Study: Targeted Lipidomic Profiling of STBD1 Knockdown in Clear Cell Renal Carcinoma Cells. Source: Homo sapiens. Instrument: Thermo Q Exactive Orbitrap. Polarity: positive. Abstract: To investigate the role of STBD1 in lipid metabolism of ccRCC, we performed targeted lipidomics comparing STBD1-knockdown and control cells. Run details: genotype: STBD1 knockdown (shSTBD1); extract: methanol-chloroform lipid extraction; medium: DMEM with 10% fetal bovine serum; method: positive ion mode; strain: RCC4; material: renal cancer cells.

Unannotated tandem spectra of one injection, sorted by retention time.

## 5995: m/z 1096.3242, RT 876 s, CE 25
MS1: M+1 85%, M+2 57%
moz = 96.710, I = 653; moz = 97.481, I = 999; moz = 176.344, I = 612; moz = 258.534, I = 584; moz = 297.524, I = 588
moz = 361.397, I = 657; moz = 409.149, I = 610; moz = 548.760, I = 612

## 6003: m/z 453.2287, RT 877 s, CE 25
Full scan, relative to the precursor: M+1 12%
moz = 102.128, I = 999

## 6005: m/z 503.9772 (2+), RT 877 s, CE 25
moz = 91.979, I = 64; moz = 97.480, I = 155; moz = 97.485, I = 92; moz = 114.429, I = 74; moz = 140.134, I = 108
moz = 140.143, I = 616; moz = 270.786, I = 77; moz = 349.875, I = 68; moz = 351.414, I = 71; moz = 434.409, I = 83
moz = 503.977, I = 532; moz = 783.711, I = 115; moz = 867.809, I = 999; moz = 868.814, I = 386

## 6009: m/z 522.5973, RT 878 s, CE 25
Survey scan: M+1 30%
moz = 97.483, I = 97; moz = 119.661, I = 37; moz = 151.581, I = 47; moz = 174.555, I = 41; moz = 475.401, I = 46
moz = 522.591, I = 999

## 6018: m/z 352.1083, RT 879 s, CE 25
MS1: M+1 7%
moz = 86.891, I = 43; moz = 102.079, I = 42; moz = 102.128, I = 999; moz = 154.164, I = 39

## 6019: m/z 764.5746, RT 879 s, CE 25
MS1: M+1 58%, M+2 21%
moz = 97.480, I = 31; moz = 97.486, I = 26; moz = 102.128, I = 999

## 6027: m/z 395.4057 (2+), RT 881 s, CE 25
moz = 81.740, I = 27; moz = 82.357, I = 29; moz = 97.484, I = 131; moz = 120.093, I = 28; moz = 163.755, I = 26
moz = 209.192, I = 32; moz = 265.813, I = 28; moz = 337.850, I = 86; moz = 367.522, I = 35; moz = 386.892, I = 999
moz = 386.941, I = 54; moz = 387.395, I = 142; moz = 395.406, I = 888; moz = 627.958, I = 33

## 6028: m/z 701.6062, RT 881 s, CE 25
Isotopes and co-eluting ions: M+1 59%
moz = 77.956, I = 56; moz = 152.915, I = 26; moz = 163.813, I = 25; moz = 464.194, I = 28; moz = 701.605, I = 999

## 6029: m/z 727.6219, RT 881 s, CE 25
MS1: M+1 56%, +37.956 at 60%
moz = 79.947, I = 23; moz = 118.895, I = 21; moz = 339.292, I = 27; moz = 388.124, I = 26; moz = 505.392, I = 27
moz = 516.441, I = 24; moz = 686.437, I = 26; moz = 727.622, I = 999

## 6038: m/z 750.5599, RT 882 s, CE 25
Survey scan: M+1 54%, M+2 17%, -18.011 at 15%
moz = 88.113, I = 999; moz = 96.791, I = 41; moz = 97.484, I = 195; moz = 237.564, I = 41; moz = 462.593, I = 40

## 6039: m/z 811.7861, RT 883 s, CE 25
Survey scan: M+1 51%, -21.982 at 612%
moz = 77.871, I = 20; moz = 114.979, I = 19; moz = 360.182, I = 25; moz = 811.785, I = 999

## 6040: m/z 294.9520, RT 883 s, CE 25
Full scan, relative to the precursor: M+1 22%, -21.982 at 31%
moz = 81.071, I = 183; moz = 138.111, I = 183; moz = 163.070, I = 239; moz = 164.921, I = 238; moz = 294.951, I = 999

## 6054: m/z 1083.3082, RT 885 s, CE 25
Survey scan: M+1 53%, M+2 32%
moz = 87.994, I = 736; moz = 90.977, I = 688; moz = 215.896, I = 731; moz = 335.956, I = 859; moz = 525.722, I = 784
moz = 581.798, I = 968; moz = 757.478, I = 999; moz = 763.245, I = 873; moz = 829.513, I = 884; moz = 846.391, I = 779

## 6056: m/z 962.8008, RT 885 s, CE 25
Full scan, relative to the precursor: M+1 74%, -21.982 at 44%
moz = 106.978, I = 75; moz = 580.354, I = 125; moz = 746.720, I = 32; moz = 962.800, I = 999

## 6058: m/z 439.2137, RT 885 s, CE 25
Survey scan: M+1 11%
moz = 86.920, I = 42; moz = 88.113, I = 300; moz = 102.128, I = 999; moz = 406.209, I = 47

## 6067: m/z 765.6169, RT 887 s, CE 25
moz = 102.128, I = 999; moz = 103.132, I = 127; moz = 103.979, I = 26; moz = 142.160, I = 24; moz = 397.272, I = 176
moz = 580.332, I = 86; moz = 678.337, I = 28; moz = 689.406, I = 29; moz = 765.616, I = 354

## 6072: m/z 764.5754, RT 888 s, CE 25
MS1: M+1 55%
moz = 102.128, I = 999

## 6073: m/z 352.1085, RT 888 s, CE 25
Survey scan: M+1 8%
moz = 102.128, I = 999; moz = 229.987, I = 22; moz = 256.176, I = 21

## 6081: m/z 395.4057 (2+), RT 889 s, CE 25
moz = 80.483, I = 25; moz = 86.402, I = 26; moz = 97.484, I = 46; moz = 123.092, I = 29; moz = 127.670, I = 29
moz = 139.014, I = 24; moz = 287.244, I = 30; moz = 337.849, I = 40; moz = 386.892, I = 824; moz = 387.393, I = 257
moz = 395.406, I = 999; moz = 522.595, I = 40; moz = 533.320, I = 34; moz = 732.742, I = 51

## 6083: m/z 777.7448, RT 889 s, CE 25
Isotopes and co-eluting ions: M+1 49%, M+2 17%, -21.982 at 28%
moz = 307.773, I = 20; moz = 340.818, I = 21; moz = 385.425, I = 19; moz = 442.778, I = 19; moz = 535.518, I = 85
moz = 771.819, I = 21; moz = 777.743, I = 999

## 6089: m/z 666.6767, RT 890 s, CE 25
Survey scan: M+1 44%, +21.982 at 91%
moz = 79.980, I = 80; moz = 266.283, I = 105; moz = 284.295, I = 202; moz = 295.954, I = 69; moz = 298.310, I = 107
moz = 313.759, I = 70; moz = 382.404, I = 150; moz = 580.297, I = 218; moz = 580.395, I = 145; moz = 630.652, I = 73
moz = 637.635, I = 71; moz = 648.666, I = 999; moz = 666.681, I = 89

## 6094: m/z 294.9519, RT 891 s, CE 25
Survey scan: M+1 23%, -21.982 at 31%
moz = 125.827, I = 204; moz = 164.920, I = 253; moz = 266.891, I = 220; moz = 277.216, I = 387; moz = 281.297, I = 183
moz = 294.952, I = 999

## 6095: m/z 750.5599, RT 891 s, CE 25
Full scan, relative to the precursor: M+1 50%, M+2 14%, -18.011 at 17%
moz = 88.113, I = 999; moz = 119.023, I = 28; moz = 206.850, I = 31; moz = 406.944, I = 37

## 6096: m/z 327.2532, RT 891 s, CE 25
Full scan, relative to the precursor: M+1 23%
moz = 80.949, I = 307; moz = 81.070, I = 419; moz = 89.060, I = 455; moz = 92.084, I = 256; moz = 95.086, I = 369
moz = 97.102, I = 241; moz = 109.101, I = 296; moz = 127.112, I = 680; moz = 133.086, I = 245; moz = 306.074, I = 210
moz = 327.252, I = 999

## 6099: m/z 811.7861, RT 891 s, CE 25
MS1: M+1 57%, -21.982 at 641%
moz = 101.041, I = 20; moz = 175.015, I = 21; moz = 184.074, I = 31; moz = 419.679, I = 22; moz = 509.740, I = 25
moz = 811.784, I = 999

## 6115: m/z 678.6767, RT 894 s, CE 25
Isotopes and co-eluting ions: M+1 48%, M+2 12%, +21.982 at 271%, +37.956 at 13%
moz = 89.061, I = 23; moz = 123.856, I = 23; moz = 238.867, I = 22; moz = 252.269, I = 105; moz = 264.269, I = 999
moz = 264.297, I = 44; moz = 280.299, I = 27; moz = 282.278, I = 117; moz = 292.300, I = 277; moz = 310.309, I = 50
moz = 318.045, I = 23; moz = 438.688, I = 25; moz = 642.652, I = 37; moz = 660.665, I = 93

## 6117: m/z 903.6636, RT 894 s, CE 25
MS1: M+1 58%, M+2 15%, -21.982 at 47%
moz = 109.915, I = 58; moz = 135.969, I = 68; moz = 161.142, I = 55; moz = 167.980, I = 87; moz = 184.073, I = 389
moz = 185.077, I = 74; moz = 185.991, I = 81; moz = 230.156, I = 76; moz = 893.604, I = 77; moz = 903.659, I = 999

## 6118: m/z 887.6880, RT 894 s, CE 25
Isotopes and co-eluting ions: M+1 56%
moz = 97.482, I = 177; moz = 102.692, I = 51; moz = 108.271, I = 55; moz = 126.593, I = 60; moz = 154.344, I = 57
moz = 156.778, I = 50; moz = 184.075, I = 84; moz = 887.690, I = 999

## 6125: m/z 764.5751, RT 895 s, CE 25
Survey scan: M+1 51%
moz = 102.128, I = 999

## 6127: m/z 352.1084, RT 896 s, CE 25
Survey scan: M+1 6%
moz = 102.128, I = 999; moz = 140.832, I = 23; moz = 174.101, I = 20; moz = 260.722, I = 24

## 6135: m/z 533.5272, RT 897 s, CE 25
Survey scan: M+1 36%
moz = 477.467, I = 5; moz = 533.527, I = 999

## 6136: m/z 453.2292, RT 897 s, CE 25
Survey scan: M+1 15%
moz = 97.480, I = 29; moz = 102.128, I = 999; moz = 122.739, I = 21; moz = 398.185, I = 22

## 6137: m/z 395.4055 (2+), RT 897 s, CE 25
moz = 76.839, I = 33; moz = 86.659, I = 33; moz = 101.917, I = 32; moz = 147.603, I = 33; moz = 151.287, I = 32
moz = 227.668, I = 33; moz = 248.192, I = 35; moz = 337.850, I = 111; moz = 338.353, I = 81; moz = 386.892, I = 999
moz = 387.394, I = 287; moz = 395.405, I = 989; moz = 484.482, I = 37; moz = 522.601, I = 43

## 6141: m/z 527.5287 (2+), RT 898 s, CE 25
moz = 89.060, I = 82; moz = 97.481, I = 101; moz = 130.060, I = 47; moz = 133.086, I = 99; moz = 322.310, I = 669
moz = 327.823, I = 49; moz = 519.017, I = 69; moz = 522.593, I = 49; moz = 527.529, I = 999; moz = 565.638, I = 65
moz = 639.389, I = 51; moz = 732.749, I = 253; moz = 733.739, I = 61; moz = 789.805, I = 74

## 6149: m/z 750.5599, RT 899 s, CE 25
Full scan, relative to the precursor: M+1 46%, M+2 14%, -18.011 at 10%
moz = 88.113, I = 999; moz = 143.861, I = 32; moz = 203.055, I = 30; moz = 239.764, I = 33; moz = 290.218, I = 29
moz = 306.079, I = 31; moz = 473.143, I = 32; moz = 580.397, I = 29

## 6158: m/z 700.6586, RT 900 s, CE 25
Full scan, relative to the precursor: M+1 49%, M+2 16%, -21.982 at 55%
moz = 94.603, I = 74; moz = 97.484, I = 340; moz = 102.622, I = 78; moz = 138.419, I = 77; moz = 411.378, I = 86
moz = 475.630, I = 77; moz = 493.827, I = 83; moz = 700.654, I = 999

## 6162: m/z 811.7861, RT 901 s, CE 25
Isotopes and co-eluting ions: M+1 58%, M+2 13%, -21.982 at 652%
moz = 78.092, I = 21; moz = 221.264, I = 22; moz = 405.161, I = 22; moz = 559.544, I = 26; moz = 811.785, I = 999

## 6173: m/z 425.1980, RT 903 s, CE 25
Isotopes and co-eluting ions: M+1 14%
moz = 88.113, I = 999; moz = 101.199, I = 179; moz = 113.437, I = 178; moz = 118.310, I = 203; moz = 220.935, I = 739
moz = 374.901, I = 216

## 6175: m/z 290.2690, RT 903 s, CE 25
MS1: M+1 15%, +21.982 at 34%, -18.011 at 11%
moz = 90.977, I = 66; moz = 214.927, I = 64; moz = 242.249, I = 195; moz = 258.953, I = 58; moz = 290.268, I = 999

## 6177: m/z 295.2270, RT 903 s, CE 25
moz = 80.948, I = 345; moz = 81.071, I = 459; moz = 90.977, I = 999; moz = 95.086, I = 465; moz = 96.922, I = 362
moz = 114.053, I = 290; moz = 133.932, I = 295; moz = 164.921, I = 336; moz = 214.116, I = 310; moz = 277.216, I = 739
moz = 295.223, I = 556

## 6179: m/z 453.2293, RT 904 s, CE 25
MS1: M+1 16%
moz = 102.128, I = 999

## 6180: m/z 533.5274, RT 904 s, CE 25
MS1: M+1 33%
moz = 88.946, I = 49; moz = 97.482, I = 256; moz = 168.667, I = 53; moz = 230.826, I = 65; moz = 533.527, I = 999

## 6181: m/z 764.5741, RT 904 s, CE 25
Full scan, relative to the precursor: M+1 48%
moz = 102.128, I = 999

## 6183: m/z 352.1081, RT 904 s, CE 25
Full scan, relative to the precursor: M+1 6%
moz = 102.128, I = 999; moz = 306.961, I = 27; moz = 335.867, I = 24

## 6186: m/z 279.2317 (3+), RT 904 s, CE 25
moz = 80.949, I = 999; moz = 81.071, I = 205; moz = 95.086, I = 202; moz = 97.484, I = 185; moz = 109.102, I = 164
moz = 121.102, I = 157; moz = 135.117, I = 143; moz = 141.127, I = 130; moz = 149.024, I = 200; moz = 243.212, I = 232
moz = 261.222, I = 245; moz = 279.232, I = 938; moz = 588.531, I = 106; moz = 783.481, I = 107

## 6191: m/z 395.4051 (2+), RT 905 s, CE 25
moz = 97.481, I = 193; moz = 100.421, I = 34; moz = 110.496, I = 32; moz = 223.551, I = 29; moz = 229.930, I = 48
moz = 314.422, I = 32; moz = 318.156, I = 31; moz = 337.850, I = 89; moz = 386.892, I = 944; moz = 387.394, I = 305
moz = 395.405, I = 999; moz = 522.598, I = 46; moz = 714.740, I = 33; moz = 732.743, I = 44

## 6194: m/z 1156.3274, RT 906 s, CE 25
moz = 190.236, I = 714; moz = 320.893, I = 801; moz = 560.098, I = 901; moz = 672.304, I = 973; moz = 885.018, I = 916
moz = 1113.636, I = 999

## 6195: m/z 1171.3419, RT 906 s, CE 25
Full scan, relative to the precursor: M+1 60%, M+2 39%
moz = 80.948, I = 748; moz = 331.097, I = 880; moz = 419.453, I = 950; moz = 594.205, I = 999; moz = 1166.975, I = 967

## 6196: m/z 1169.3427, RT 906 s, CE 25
moz = 82.941, I = 946; moz = 142.866, I = 855; moz = 541.995, I = 909; moz = 735.856, I = 999

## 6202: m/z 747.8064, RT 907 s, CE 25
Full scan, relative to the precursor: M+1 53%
moz = 83.084, I = 12; moz = 83.090, I = 64; moz = 184.073, I = 10; moz = 186.956, I = 12; moz = 226.217, I = 348
moz = 522.598, I = 244; moz = 747.807, I = 999

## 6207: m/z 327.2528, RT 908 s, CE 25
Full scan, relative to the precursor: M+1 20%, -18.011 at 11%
moz = 80.949, I = 389; moz = 81.071, I = 359; moz = 83.086, I = 195; moz = 89.060, I = 427; moz = 95.086, I = 354
moz = 97.102, I = 255; moz = 109.102, I = 393; moz = 121.101, I = 205; moz = 123.117, I = 230; moz = 127.112, I = 560
moz = 133.086, I = 193; moz = 327.252, I = 999

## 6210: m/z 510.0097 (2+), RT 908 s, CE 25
moz = 83.527, I = 29; moz = 89.656, I = 25; moz = 97.480, I = 31; moz = 123.092, I = 30; moz = 128.439, I = 25
moz = 194.128, I = 29; moz = 200.596, I = 30; moz = 281.704, I = 27; moz = 304.300, I = 91; moz = 510.010, I = 999
moz = 570.159, I = 25; moz = 580.314, I = 41; moz = 580.387, I = 30; moz = 715.714, I = 51

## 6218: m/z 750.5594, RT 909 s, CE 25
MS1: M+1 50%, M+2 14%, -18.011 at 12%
moz = 88.113, I = 999; moz = 180.860, I = 30; moz = 569.443, I = 37; moz = 618.557, I = 34

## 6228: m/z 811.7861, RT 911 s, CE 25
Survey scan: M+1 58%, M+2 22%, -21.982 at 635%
moz = 131.903, I = 24; moz = 150.098, I = 25; moz = 331.972, I = 27; moz = 388.992, I = 28; moz = 811.786, I = 999

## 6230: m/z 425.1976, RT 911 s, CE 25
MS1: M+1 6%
moz = 88.113, I = 999; moz = 90.977, I = 531; moz = 93.061, I = 378; moz = 101.071, I = 429; moz = 102.128, I = 378
moz = 213.074, I = 357; moz = 220.935, I = 519; moz = 288.923, I = 341

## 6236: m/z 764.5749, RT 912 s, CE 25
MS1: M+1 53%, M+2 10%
moz = 102.128, I = 999

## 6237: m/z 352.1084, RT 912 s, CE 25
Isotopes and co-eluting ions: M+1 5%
moz = 102.128, I = 999; moz = 116.868, I = 21; moz = 316.228, I = 23

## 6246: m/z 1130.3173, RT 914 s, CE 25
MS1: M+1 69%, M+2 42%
moz = 91.058, I = 406; moz = 149.045, I = 232; moz = 167.056, I = 391; moz = 221.084, I = 245; moz = 225.043, I = 478
moz = 239.095, I = 999; moz = 285.009, I = 302; moz = 299.062, I = 856; moz = 355.070, I = 899; moz = 356.070, I = 490
moz = 359.028, I = 579; moz = 360.026, I = 244; moz = 361.026, I = 248; moz = 429.086, I = 235

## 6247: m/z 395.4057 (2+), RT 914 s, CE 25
moz = 81.288, I = 32; moz = 97.483, I = 52; moz = 240.215, I = 33; moz = 245.030, I = 39; moz = 328.484, I = 38
moz = 337.850, I = 144; moz = 355.268, I = 38; moz = 358.366, I = 53; moz = 386.892, I = 999; moz = 387.393, I = 302
moz = 395.406, I = 919; moz = 732.747, I = 50

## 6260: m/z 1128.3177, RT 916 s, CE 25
moz = 91.058, I = 314; moz = 167.056, I = 371; moz = 186.196, I = 124; moz = 221.084, I = 168; moz = 225.043, I = 446
moz = 235.244, I = 136; moz = 239.096, I = 884; moz = 281.050, I = 130; moz = 285.008, I = 184; moz = 299.062, I = 914
moz = 355.070, I = 999; moz = 359.028, I = 803; moz = 415.038, I = 241; moz = 429.088, I = 400
